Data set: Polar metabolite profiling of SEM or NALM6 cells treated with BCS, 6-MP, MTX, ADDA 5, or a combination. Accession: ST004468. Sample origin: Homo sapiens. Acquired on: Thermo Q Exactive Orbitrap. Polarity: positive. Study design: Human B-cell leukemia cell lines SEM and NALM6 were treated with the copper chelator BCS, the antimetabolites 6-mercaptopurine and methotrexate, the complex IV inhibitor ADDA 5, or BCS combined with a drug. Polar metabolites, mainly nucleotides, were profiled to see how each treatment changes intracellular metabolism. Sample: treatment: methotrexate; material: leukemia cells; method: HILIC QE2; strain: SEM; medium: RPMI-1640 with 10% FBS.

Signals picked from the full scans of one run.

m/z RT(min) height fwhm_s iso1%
180.113 1.85 5.1e5 10 -
154.061 1.85 5.1e5 10 -
182.104 1.85 4.8e5 18 -
778.572 1.85 4.7e5 19 -
139.062 1.85 4.6e5 28 -
127.050 1.85 4.4e5 12 -
186.087 1.85 4.2e5 7 -
207.088 1.85 4.1e5 6 -
125.107 1.85 3.9e5 10 -
123.092 1.85 3.9e5 16 -
227.114 1.85 3.8e5 9 -
234.135 1.85 3.8e5 40 -
212.114 1.85 3.6e5 16 -
520.509 1.85 3.4e5 10 -
251.125 1.85 3.2e5 9 -
211.083 1.85 3.1e5 15 -
261.146 1.85 3.1e5 18 -
141.102 1.85 3.0e5 16 -
262.130 1.85 3.0e5 9 -
187.098 1.85 2.9e5 13 -
245.114 1.85 2.9e5 9 -
173.082 1.85 2.9e5 32 -
157.072 1.85 2.8e5 21 -
249.109 1.85 2.8e5 13 -
200.093 1.85 2.7e5 40 -
203.104 1.85 2.4e5 15 -
197.140 1.85 2.3e5 13 -
198.099 1.85 2.0e5 34 -
176.093 1.87 8.9e5 37 -
123.075 1.87 6.2e5 65 -
233.114 1.87 3.2e5 21 -
174.088 1.87 2.7e5 9 -
147.067 1.87 1.9e5 21 -
756.552 1.89 1.4e6 7 44
73.076 1.89 1.3e6 7 -
792.589 1.89 1.2e6 13 -
720.588 1.89 1.2e6 13 40
770.600 1.89 1.1e6 15 36
772.619 1.89 1.0e6 15 -
102.066 1.89 9.9e5 9 -
384.772 1.89 9.8e5 12 -
718.537 1.89 9.5e5 13 31
773.586 1.89 9.3e5 13 -
775.602 1.89 9.1e5 12 -
704.523 1.89 8.8e5 13 39
716.558 1.89 8.6e5 20 36
700.571 1.89 8.3e5 15 -
720.552 1.89 7.9e5 20 -
116.082 1.89 7.9e5 6 -
813.682 1.89 7.6e5 9 -
421.317 1.89 7.3e5 16 -
797.587 1.89 6.9e5 7 74
748.576 1.89 6.8e5 7 -
839.632 1.89 6.5e5 13 -
84.507 1.89 6.3e5 15 -
822.635 1.89 6.1e5 15 -
795.571 1.89 5.6e5 12 -
863.628 1.89 5.6e5 25 -
101.107 1.89 5.6e5 6 -
312.101 1.89 5.3e5 9 -
822.598 1.89 5.1e5 6 -
87.623 1.89 4.8e5 18 -
754.535 1.89 4.5e5 12 -
342.191 1.89 4.5e5 6 -
90.177 1.89 4.1e5 6 -
89.953 1.89 4.0e5 16 -
449.149 1.89 3.7e5 9 -
861.617 1.89 3.6e5 16 -
143.082 1.89 3.5e5 10 -
172.141 1.89 2.3e5 7 -
337.096 1.89 2.3e5 9 -
114.055 1.89 2.3e5 27 -
470.068 1.92 1.1e6 15 27
399.250 1.92 9.5e5 13 -
407.000 1.92 8.3e5 9 -
701.556 1.92 8.3e5 22 43
284.070 1.92 5.9e5 16 -
466.175 1.92 3.8e5 9 -
478.339 1.92 3.5e5 9 -
312.326 1.92 3.4e5 15 -
425.011 1.92 2.5e5 10 -
315.122 1.94 8.7e5 10 -
329.005 1.94 7.1e5 12 -
369.351 1.94 6.8e5 21 32
221.117 1.94 6.4e5 10 -
446.992 1.94 6.4e5 10 -
237.112 1.94 6.3e5 15 -
327.008 1.94 5.6e5 15 -
209.117 1.94 5.4e5 16 -
255.122 1.94 5.2e5 9 -
692.557 1.94 5.2e5 20 -
338.341 1.94 5.0e5 18 -
800.614 1.94 4.7e5 15 -
453.368 1.94 4.7e5 10 -
125.000 1.94 4.1e5 16 -
193.123 1.94 4.0e5 22 -
387.192 1.94 3.8e5 9 -
804.552 1.94 3.5e5 16 -
267.195 1.94 3.3e5 7 -
460.328 1.94 3.0e5 10 -
401.341 1.94 2.9e5 9 -
781.591 1.94 2.9e5 16 -
295.190 1.97 3.9e5 9 -
150.027 1.97 2.3e5 50 -
86.073 1.99 2.7e5 15 -
163.075 2.02 1.3e6 13 -
332.149 2.02 7.2e5 15 -
243.183 2.02 4.8e5 18 -
145.097 2.02 4.8e5 38 -
277.200 2.02 2.3e5 12 -
255.159 2.02 1.9e5 9 -
862.625 2.04 1.1e6 16 -
705.582 2.04 1.0e6 16 -
118.065 2.04 1.0e6 13 -
97.063 2.04 6.6e5 15 -
309.226 2.04 4.6e5 13 -
78.174 2.04 3.3e5 13 -
124.095 2.04 3.1e5 38 -
211.169 2.04 2.6e5 21 -
356.014 2.04 2.5e5 13 -
167.107 2.04 2.5e5 18 -
278.094 2.04 2.3e5 9 -
87.055 2.06 1.4e6 21 -
114.066 2.06 1.3e6 10 -
100.087 2.06 1.3e6 10 -
130.098 2.06 1.1e6 9 -
522.355 2.06 1.0e6 13 35
84.056 2.06 9.7e5 10 -
95.060 2.06 9.6e5 10 -
99.092 2.06 8.5e5 21 -
142.061 2.06 7.8e5 12 -
114.103 2.06 7.2e5 10 -
99.068 2.06 6.7e5 19 -
199.119 2.06 6.6e5 21 -
86.084 2.06 6.4e5 26 -
206.140 2.06 5.8e5 19 -
224.114 2.06 5.4e5 9 -
276.195 2.06 5.3e5 35 -
266.075 2.06 5.1e5 12 -
218.104 2.06 4.7e5 10 -
544.340 2.06 4.6e5 18 -
108.056 2.06 4.5e5 10 -
378.987 2.06 4.0e5 13 -
141.114 2.06 4.0e5 13 -
169.145 2.06 3.9e5 12 -
254.211 2.06 3.8e5 16 -
157.108 2.06 3.6e5 10 -
210.099 2.06 3.5e5 15 -
105.045 2.06 3.2e5 16 -
208.156 2.06 2.8e5 13 -
185.140 2.06 2.6e5 13 -
143.093 2.06 2.3e5 10 -
197.140 2.06 2.2e5 7 -
117.066 2.09 1.3e6 12 -
167.129 2.09 1.2e6 10 -
208.119 2.09 1.2e6 26 -
158.092 2.09 1.1e6 19 -
183.124 2.09 1.1e6 10 -
109.076 2.09 1.1e6 12 -
194.104 2.09 9.8e5 12 -
206.104 2.09 9.2e5 31 -
127.087 2.09 9.0e5 10 -
168.113 2.09 8.7e5 10 -
123.067 2.09 8.0e5 52 -
123.055 2.09 8.0e5 12 -
144.077 2.09 7.7e5 10 -
96.068 2.09 7.6e5 7 -
185.103 2.09 7.2e5 15 -
144.113 2.09 6.9e5 10 -
184.108 2.09 6.8e5 22 -
222.135 2.09 6.7e5 15 -
168.077 2.09 6.3e5 10 -
150.066 2.09 6.1e5 12 -
129.102 2.09 5.9e5 10 -
210.135 2.09 5.8e5 7 -
136.051 2.09 5.8e5 12 -
156.113 2.09 5.7e5 10 -
155.129 2.09 5.7e5 19 -
152.118 2.09 5.6e5 25 -
89.071 2.09 5.6e5 18 -
172.072 2.09 5.4e5 10 -
169.072 2.09 5.3e5 10 -
223.119 2.09 5.0e5 10 -
86.060 2.09 4.9e5 37 -
236.114 2.09 4.9e5 29 -
180.088 2.09 4.7e5 9 -
238.130 2.09 4.6e5 9 -
121.064 2.09 4.6e5 19 -
232.119 2.09 4.4e5 18 -
186.087 2.09 4.3e5 9 -
130.061 2.09 4.1e5 44 -
171.124 2.09 3.9e5 18 -
249.146 2.09 3.8e5 34 -
113.107 2.09 3.7e5 19 -
497.343 2.09 3.6e5 13 -
151.061 2.09 3.6e5 29 -
204.088 2.09 3.6e5 32 -
216.124 2.09 3.5e5 16 -
191.129 2.09 3.5e5 12 -
199.083 2.09 3.2e5 13 -
